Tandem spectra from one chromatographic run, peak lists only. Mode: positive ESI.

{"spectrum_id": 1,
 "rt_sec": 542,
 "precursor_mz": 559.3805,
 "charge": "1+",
 "mz": [559.3794, 89.0594, 133.0851, 194.2329, 203.8932, 103.0138, 168.1604, 238.0230, 364.8496, 210.8315, 117.9721, 81.9566, 68.0944],
 "intensity": [999, 213, 128, 53, 51, 49, 48, 47, 44, 44, 44, 43, 42]}

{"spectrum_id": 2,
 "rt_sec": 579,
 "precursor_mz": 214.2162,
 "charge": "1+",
 "mz": [214.2160, 208.8824, 131.9734, 113.9629, 204.8443, 130.8759, 166.8681, 68.0217, 129.0026, 144.8966],
 "intensity": [999, 162, 51, 40, 23, 22, 21, 20, 20, 19]}

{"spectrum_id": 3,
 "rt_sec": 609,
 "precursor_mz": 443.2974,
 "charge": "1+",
 "mz": [443.3404, 443.2964],
 "intensity": [999, 270]}

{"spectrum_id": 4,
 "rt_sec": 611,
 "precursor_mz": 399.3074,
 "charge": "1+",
 "mz": [399.3094, 399.2721],
 "intensity": [999, 206]}

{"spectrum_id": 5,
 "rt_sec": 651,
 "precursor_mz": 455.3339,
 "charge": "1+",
 "mz": [455.3329, 315.1560],
 "intensity": [999, 5]}

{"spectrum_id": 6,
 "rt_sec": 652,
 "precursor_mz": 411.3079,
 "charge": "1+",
 "mz": [411.3075],
 "intensity": [999]}

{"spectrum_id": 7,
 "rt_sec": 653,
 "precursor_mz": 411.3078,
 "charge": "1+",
 "mz": [411.3072],
 "intensity": [999]}

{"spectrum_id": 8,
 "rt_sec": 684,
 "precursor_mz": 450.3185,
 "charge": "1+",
 "mz": [360.3229, 450.3180, 358.3073, 404.3125, 376.3177],
 "intensity": [999, 998, 207, 86, 26]}

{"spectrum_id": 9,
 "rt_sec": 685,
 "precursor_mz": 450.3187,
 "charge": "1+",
 "mz": [360.3231, 450.3179, 358.3073, 404.3135, 376.3172],
 "intensity": [999, 967, 201, 86, 26]}

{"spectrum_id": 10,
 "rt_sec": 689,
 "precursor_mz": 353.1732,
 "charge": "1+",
 "mz": [142.9381, 353.1736, 160.9485, 303.3038],
 "intensity": [999, 864, 75, 41]}

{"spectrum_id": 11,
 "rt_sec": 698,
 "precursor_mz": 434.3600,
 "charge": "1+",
 "mz": [388.3541, 149.0220],
 "intensity": [999, 28]}

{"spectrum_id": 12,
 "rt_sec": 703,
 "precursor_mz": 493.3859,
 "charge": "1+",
 "mz": [493.3898, 433.3638, 381.2650, 297.7339, 182.8502, 345.3813, 430.0540, 152.0229, 471.2467, 94.9508, 293.6992, 408.7659, 413.3268, 73.0712, 284.2279, 357.0098],
 "intensity": [999, 327, 60, 42, 38, 28, 28, 28, 27, 27, 26, 25, 25, 24, 24, 24]}

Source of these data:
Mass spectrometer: Q Exactive
Run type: blank
Title: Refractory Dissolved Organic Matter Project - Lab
